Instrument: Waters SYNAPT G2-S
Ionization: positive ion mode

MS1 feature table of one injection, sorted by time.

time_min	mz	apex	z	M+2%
11.63	263.220	1.2e3	-	-
11.63	261.242	1.2e3	-	-
11.63	253.110	1.1e3	-	-
11.63	570.394	8.9e2	-	-
11.63	95.056	7.9e2	-	-
11.63	374.373	7.5e2	-	-
11.63	269.211	7.2e2	-	-
11.67	321.352	1.5e3	-	-
11.67	616.513	1.4e3	-	-
11.67	198.060	9.4e2	-	-
11.67	358.326	7.8e2	-	-
11.67	165.083	7.5e2	-	-
11.67	297.117	7.5e2	-	-
11.67	341.166	7.1e2	-	-
11.67	586.497	6.3e2	-	-
11.67	257.086	6.1e2	-	-
11.72	195.189	1.2e3	-	-
11.72	75.031	8.7e2	-	-
11.72	219.083	8.5e2	-	-
11.72	342.187	7.5e2	-	-
11.72	413.249	6.9e2	-	-
11.72	155.141	6.6e2	-	-
11.72	120.007	6.5e2	-	-
11.76	265.236	1.5e3	-	-
11.76	257.122	1.2e3	-	-
11.76	139.016	1.2e3	-	-
11.76	247.225	1.2e3	-	-
11.76	136.003	1.1e3	-	-
11.76	287.222	1.1e3	-	-
11.76	207.190	1.0e3	-	-
11.76	433.132	9.7e2	-	-
11.76	159.112	8.5e2	-	-
11.76	283.141	8.3e2	-	-
11.79	377.210	1.6e3	-	-
11.79	222.100	1.4e3	-	-
11.79	311.319	1.4e3	-	-
11.79	256.088	1.3e3	-	-
11.79	205.211	1.2e3	-	-
11.79	145.112	1.2e3	-	-
11.79	452.357	1.1e3	-	-
11.79	181.013	1.1e3	-	-
11.79	177.054	8.7e2	-	-
11.79	153.033	6.9e2	-	-
11.79	400.202	6.2e2	-	-
11.83	135.073	1.6e3	-	-
11.83	154.015	1.4e3	-	-
11.83	211.077	1.4e3	-	-
11.83	262.129	1.3e3	-	-
11.83	223.223	1.2e3	-	-
11.83	1089.668	1.0e3	-	-
11.83	355.182	9.8e2	-	-
11.83	713.395	7.5e2	-	-
11.83	215.160	6.8e2	-	-
11.83	241.089	6.3e2	-	-
11.86	315.148	1.6e3	-	-
11.86	197.042	1.4e3	-	-
11.86	429.331	1.4e3	-	-
11.86	156.019	1.4e3	-	-
11.86	221.080	1.3e3	-	-
11.86	432.137	1.0e3	-	-
11.86	420.365	9.5e2	-	-
11.86	384.264	8.7e2	-	-
11.86	211.222	7.6e2	-	-
11.86	151.069	7.6e2	-	-
11.86	280.143	7.4e2	-	-
11.92	399.202	1.6e3	-	-
11.92	312.388	1.5e3	-	-
11.92	77.044	1.3e3	-	-
11.95	978.471	1.2e3	-	-
11.95	314.035	9.6e2	-	-
11.99	345.272	1.6e3	-	-
11.99	385.231	8.3e2	-	-
11.99	337.286	7.6e2	-	-
11.99	586.505	7.2e2	-	-
11.99	155.155	6.1e2	-	-
12.02	423.365	9.4e2	-	-
12.06	220.008	1.4e3	-	-
12.06	134.070	1.4e3	-	-
12.06	496.345	9.0e2	-	-
12.06	195.189	7.4e2	-	-
12.06	135.057	5.8e2	-	-
12.09	133.096	1.6e3	-	-
12.09	479.314	8.1e2	-	-
12.09	179.194	5.8e2	-	-
12.15	219.192	1.5e3	-	-
12.15	133.024	1.5e3	-	-
12.15	284.318	9.9e2	-	-
12.15	513.430	9.5e2	-	-
12.15	90.514	6.4e2	-	-
12.18	462.416	9.4e2	-	-
12.18	134.061	8.4e2	-	-
12.18	165.177	7.4e2	-	-
12.18	278.237	5.1e2	-	-
12.22	93.040	1.4e3	-	-
12.22	252.150	1.0e3	-	-
12.22	593.270	1.0e3	-	-
12.22	376.246	8.2e2	-	-
12.22	214.270	6.9e2	-	-
12.22	229.177	6.2e2	-	-
12.25	347.326	1.3e3	-	-
12.25	287.222	7.3e2	-	-
12.25	311.225	6.4e2	-	-
12.25	451.209	6.0e2	-	-
12.25	102.962	4.5e2	-	-
12.28	906.746	1.5e3	-	-
12.28	221.208	1.4e3	-	-
12.28	239.256	1.3e3	-	-
12.28	313.239	8.3e2	-	-
12.28	303.256	7.6e2	-	-
12.28	307.250	6.8e2	-	-
12.28	358.339	6.2e2	-	-
12.28	210.099	5.8e2	-	-
12.28	320.253	5.6e2	-	-
12.32	593.263	1.5e3	-	-
12.32	341.224	1.1e3	-	-
12.32	267.254	8.7e2	-	-
12.32	669.249	7.9e2	-	-
12.32	181.136	7.7e2	-	-
12.32	161.145	7.1e2	-	-
12.32	218.172	7.0e2	-	-
12.32	203.195	6.3e2	-	-
12.32	265.238	6.2e2	-	-
12.32	608.437	5.7e2	-	-
12.37	266.277	1.2e3	-	-
12.37	358.328	1.0e3	-	-
12.37	236.186	7.9e2	-	-
12.37	675.565	7.0e2	-	-
12.41	588.426	1.5e3	-	-
12.41	718.591	1.1e3	-	-
12.41	85.108	8.1e2	-	-
12.41	322.206	7.1e2	-	-
12.41	183.189	5.9e2	-	-
12.44	251.257	1.1e3	-	-
12.44	295.250	1.1e3	-	-
12.44	878.713	1.0e3	-	-
12.44	253.273	9.6e2	-	-
12.44	661.616	9.0e2	-	-
12.44	350.282	8.3e2	-	-
12.44	274.242	8.2e2	-	-
12.44	111.125	6.8e2	-	-
12.44	175.161	6.4e2	-	-
12.48	249.278	1.6e3	-	-
12.48	705.493	1.3e3	-	-
12.48	771.549	1.3e3	-	-
12.48	97.108	1.2e3	-	-
12.48	727.516	1.2e3	-	-
12.48	83.092	1.0e3	-	-
12.48	604.454	7.3e2	-	-
12.48	439.377	6.9e2	-	-
12.51	398.246	1.3e3	-	-
12.51	791.655	1.2e3	-	-
12.51	315.296	1.1e3	-	-
12.51	123.126	1.1e3	-	-
12.51	643.604	1.0e3	-	-
12.51	343.330	9.5e2	-	-
12.51	595.267	8.5e2	-	-
12.51	113.068	6.7e2	-	-
12.51	252.037	6.6e2	-	-
12.51	171.152	6.3e2	-	-
12.55	743.499	1.5e3	-	-
12.55	554.472	1.5e3	-	-
12.55	173.146	1.5e3	-	-
12.55	427.316	1.3e3	-	-
12.55	131.095	1.1e3	-	-
12.55	171.163	8.5e2	-	-
12.55	151.160	7.8e2	-	-
12.55	233.245	7.6e2	-	-
12.60	89.066	1.1e3	-	-
12.60	603.453	8.3e2	-	-
12.60	574.453	7.8e2	-	-
12.60	278.270	7.8e2	-	-
12.60	322.269	7.5e2	-	-
12.64	523.347	1.6e3	-	-
12.64	329.215	1.6e3	-	-
12.64	668.672	1.2e3	1	-
12.64	369.381	9.8e2	-	-
12.64	397.302	9.4e2	-	-
12.64	702.597	8.2e2	-	-
12.64	892.729	7.9e2	-	-
12.64	589.432	6.4e2	-	-
12.71	307.286	1.5e3	-	-
12.71	359.271	1.4e3	-	-
12.71	425.360	1.2e3	-	-
12.71	455.386	1.1e3	-	-
12.71	137.143	9.7e2	-	-
12.71	490.450	9.6e2	-	-
12.71	323.284	8.3e2	-	-
12.71	446.869	7.8e2	-	-
12.71	367.293	7.6e2	-	-
12.71	245.898	6.9e2	-	-
12.74	709.625	1.3e3	-	-
12.74	289.239	1.2e3	-	-
12.74	588.435	1.1e3	-	-
12.74	293.271	1.1e3	-	-
12.74	415.222	7.9e2	-	-
12.80	399.247	1.1e3	-	-
12.80	199.186	9.2e2	-	-
12.80	565.398	8.4e2	-	-
12.83	642.496	1.0e3	-	-
12.83	665.065	9.3e2	-	-
12.83	202.124	6.3e2	-	-
12.83	311.319	5.5e2	-	-
12.87	321.245	1.5e3	-	-
12.87	928.772	1.5e3	-	-
12.87	250.198	1.0e3	-	-
12.87	430.124	7.9e2	-	-
12.87	358.343	7.6e2	-	-
12.87	284.318	7.5e2	-	-
12.87	455.375	7.2e2	-	-
12.87	511.378	7.1e2	-	-
12.87	254.268	6.3e2	-	-
12.87	285.292	5.5e2	-	-
12.87	644.509	5.0e2	-	-
12.90	243.903	1.6e3	-	-
12.90	315.256	1.4e3	-	-
12.90	257.247	1.3e3	-	-
12.90	604.492	1.3e3	-	-
12.90	88.011	8.9e2	-	-
12.90	133.112	8.1e2	-	-
12.90	143.992	7.5e2	-	-
12.94	356.099	1.6e3	-	-
12.94	737.585	1.5e3	-	-
12.94	445.156	1.4e3	-	-
12.94	236.188	1.4e3	-	-
12.94	166.004	1.3e3	-	-
12.94	790.643	1.3e3	-	-
12.94	126.970	9.5e2	-	-
12.94	357.096	8.9e2	-	-
12.94	341.046	7.8e2	-	-
12.94	571.506	7.8e2	-	-
12.94	305.257	7.5e2	-	-
12.94	338.369	7.1e2	-	-
12.94	411.344	7.0e2	-	-
12.94	169.157	4.9e2	-	-
12.97	90.514	1.6e3	-	-
12.97	145.966	1.2e3	-	-
12.97	117.969	8.5e2	-	-
12.97	79.005	7.5e2	-	-
12.97	223.082	7.5e2	-	-
12.97	313.189	7.3e2	-	-
12.97	168.000	7.1e2	-	-
13.03	141.006	1.4e3	-	-
13.03	354.223	1.3e3	-	-
13.03	207.049	1.0e3	-	-
13.03	100.517	9.8e2	-	-
13.03	862.716	9.0e2	-	-
13.03	621.446	9.0e2	-	-
13.03	137.975	8.1e2	-	-
13.03	628.547	8.1e2	-	-
13.03	431.122	7.6e2	-	-
13.03	248.265	7.4e2	-	-
13.06	677.528	1.3e3	-	-
13.06	483.408	1.1e3	-	-
13.06	242.267	1.0e3	-	-
13.06	698.651	6.4e2	-	-
13.10	606.517	1.6e3	2	-
13.10	533.387	1.6e3	-	-
13.10	399.358	1.4e3	-	-
13.10	413.323	1.0e3	-	-
13.10	722.564	7.9e2	-	-
13.10	651.295	7.8e2	-	-
13.13	497.435	1.2e3	-	-
13.13	326.242	1.1e3	-	-
13.13	102.962	1.1e3	-	-
13.13	333.328	1.0e3	-	-
13.13	769.368	9.7e2	-	-
13.13	499.373	8.4e2	-	-
13.13	239.168	8.2e2	-	-
13.13	215.907	7.9e2	-	-
13.13	242.250	7.8e2	-	-
13.13	610.234	6.8e2	-	-
13.13	583.518	4.7e2	-	-
13.17	582.472	1.4e3	-	-
13.17	429.244	1.2e3	-	-
13.17	85.108	9.6e2	-	-
13.17	702.270	8.9e2	-	-
13.17	499.352	7.3e2	-	-
13.17	91.511	7.2e2	-	-
13.17	71.091	7.0e2	-	-
13.17	694.568	6.9e2	-	-
13.26	499.380	1.3e3	-	-
13.26	628.552	1.0e3	-	-
13.26	483.373	5.5e2	-	-
13.29	225.054	1.6e3	-	-
13.29	101.972	1.2e3	-	-
13.29	824.386	1.2e3	-	-
13.29	230.230	1.1e3	-	-
13.29	197.058	1.1e3	-	-
13.29	720.583	9.2e2	-	-
13.33	702.587	1.4e3	-	-
13.33	75.032	1.2e3	-	-
13.33	399.341	1.1e3	-	-
13.33	202.124	8.9e2	-	-
13.33	167.106	8.4e2	-	-
13.33	220.046	8.4e2	-	-
13.33	252.037	7.7e2	-	-
13.33	534.460	5.8e2	-	-
13.36	384.264	1.6e3	-	-
13.36	297.104	1.1e3	-	-
13.36	625.521	9.3e2	-	-
13.36	297.301	8.7e2	-	-
13.36	527.477	6.8e2	-	-
13.36	383.361	5.9e2	-	-
13.36	747.639	5.8e2	-	-
13.36	476.346	5.0e2	-	-
13.40	211.008	1.2e3	-	-
13.40	611.301	1.1e3	-	-
13.40	97.108	9.9e2	-	-
13.40	229.160	8.6e2	-	-
13.40	642.532	7.7e2	-	-
13.40	187.112	7.6e2	-	-
13.40	458.313	7.4e2	-	-
13.40	552.552	5.3e2	-	-
13.46	167.142	1.5e3	-	-
13.46	139.109	1.5e3	-	-
13.46	181.159	1.3e3	-	-
13.46	164.131	1.3e3	-	-
13.46	206.156	1.3e3	-	-
13.46	161.095	1.3e3	-	-
13.46	123.101	1.2e3	-	-
13.46	218.158	1.2e3	-	-
13.46	125.117	1.2e3	-	-
13.46	568.527	1.2e3	-	-
13.46	352.222	1.1e3	-	-
13.46	162.115	1.1e3	-	-
13.46	188.108	1.0e3	-	-
13.46	735.585	9.2e2	-	-
13.46	832.701	9.0e2	-	-
13.46	70.070	8.6e2	-	-
13.46	203.121	8.0e2	-	-
13.46	196.171	7.5e2	-	-
13.46	122.973	7.1e2	-	-
13.46	247.187	5.9e2	-	-
13.46	674.557	5.7e2	-	-
13.49	148.098	1.6e3	-	-
13.49	839.362	1.3e3	-	-
13.49	598.538	1.3e3	-	-
13.49	189.128	8.4e2	-	-
13.49	140.093	8.1e2	-	-
13.49	193.161	8.0e2	-	-
13.49	748.618	5.5e2	-	-
13.52	572.462	1.1e3	-	-
13.52	728.613	1.0e3	-	-
13.52	705.588	7.0e2	-	-
13.52	322.205	6.2e2	-	-
13.56	146.992	1.5e3	-	-
13.56	427.339	1.2e3	-	-
13.56	619.442	1.1e3	-	-
13.56	577.419	1.0e3	-	-
13.56	195.011	8.9e2	-	-
13.56	181.123	8.2e2	-	-
13.56	233.170	7.7e2	-	-
13.56	350.282	7.2e2	-	-
13.56	736.614	6.4e2	-	-
13.56	168.127	5.8e2	-	-
13.56	731.593	5.8e2	-	-
13.56	296.082	5.6e2	-	-
13.56	496.457	4.7e2	-	-
13.59	437.322	1.5e3	-	-
13.59	419.406	1.2e3	-	-
13.59	664.512	1.1e3	-	-
13.59	753.386	8.6e2	-	-
13.59	685.635	5.8e2	-	-
13.59	519.409	5.0e2	-	-
13.63	140.129	1.6e3	-	-
13.63	536.209	1.5e3	-	-
13.63	578.483	1.3e3	-	-
13.63	537.532	1.0e3	-	-
13.63	703.559	1.0e3	-	-
13.63	712.667	9.6e2	-	-
13.63	214.270	9.3e2	-	-
13.63	243.155	8.1e2	-	-
13.63	208.174	7.0e2	-	-
13.63	726.685	6.7e2	-	-
13.63	263.258	6.4e2	-	-
13.63	166.110	6.0e2	-	-
13.63	81.076	5.9e2	-	-
13.63	429.330	5.5e2	-	-
13.63	663.473	5.5e2	-	-
13.63	699.653	5.4e2	-	-
13.68	97.083	1.2e3	-	-
13.68	111.087	1.1e3	-	-
13.68	295.227	9.8e2	-	-
13.68	677.533	9.4e2	-	-
13.68	591.436	8.0e2	-	-
13.68	147.009	8.0e2	-	-
13.68	332.358	7.2e2	-	-
13.68	444.371	6.6e2	-	-
13.68	519.179	6.4e2	-	-
13.68	694.570	5.9e2	-	-
13.68	138.983	5.1e2	-	-
13.68	804.556	4.3e2	-	-
13.72	419.350	1.6e3	-	-
13.72	438.414	1.6e3	-	-
13.72	663.520	1.3e3	-	-
13.72	443.371	1.3e3	-	-
13.72	158.166	1.1e3	-	-
13.72	391.374	9.2e2	-	-
13.72	537.211	9.2e2	-	-
13.72	554.509	9.1e2	-	-
